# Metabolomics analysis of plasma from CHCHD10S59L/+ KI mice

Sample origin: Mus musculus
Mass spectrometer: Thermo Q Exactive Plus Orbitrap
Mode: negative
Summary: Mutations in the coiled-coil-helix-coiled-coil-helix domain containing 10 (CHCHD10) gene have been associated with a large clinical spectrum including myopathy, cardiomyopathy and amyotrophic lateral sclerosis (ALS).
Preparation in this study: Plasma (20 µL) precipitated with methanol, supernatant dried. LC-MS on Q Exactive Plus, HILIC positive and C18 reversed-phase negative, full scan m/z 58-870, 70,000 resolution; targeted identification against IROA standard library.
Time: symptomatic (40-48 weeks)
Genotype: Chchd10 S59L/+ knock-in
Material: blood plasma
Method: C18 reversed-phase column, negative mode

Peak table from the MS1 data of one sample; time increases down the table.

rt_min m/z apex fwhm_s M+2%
8.08 170.118 2.5e5 6 -
8.08 145.923 1.5e5 161 -
8.09 118.926 3.2e5 5 -
8.09 212.140 1.5e5 5 -
8.09 149.024 3.9e5 6 -
8.09 266.128 3.8e5 5 32
8.09 307.163 2.1e5 6 -
8.10 187.051 3.4e5 3 -
8.11 165.055 2.0e5 4 -
8.12 226.070 4.3e5 4 -
8.12 114.933 5.9e5 30 -
8.12 117.918 3.6e5 20 -
8.14 231.078 2.5e5 3 -
8.15 110.975 4.9e5 10 -
8.15 118.926 3.2e5 7 -
8.16 213.998 6.5e5 9 -
8.18 279.990 7.1e5 9 -
8.19 75.007 7.6e5 106 -
8.19 280.123 1.9e5 18 -
8.19 79.956 1.7e5 1 -
8.19 210.994 1.6e5 8 -
8.19 215.092 2.4e5 9 -
8.20 361.118 1.7e5 5 -
8.22 216.124 8.5e5 5 -
8.22 447.193 2.2e5 3 -
8.23 255.088 5.5e5 5 -
8.23 339.166 3.1e5 4 -
8.24 338.089 3.4e5 4 -
8.25 228.124 2.2e5 3 -
8.27 163.039 1.9e5 4 -
8.27 228.034 1.9e5 5 -
8.28 214.108 5.6e5 3 -
8.28 219.951 1.7e5 78 -
8.29 361.106 5.1e5 4 -
8.29 307.097 3.2e5 13 -
8.30 257.151 3.5e5 3 -
8.31 258.135 1.9e5 3 -
8.31 118.926 3.2e5 4 -
8.31 211.918 2.0e5 134 -
8.32 173.926 2.1e5 184 -
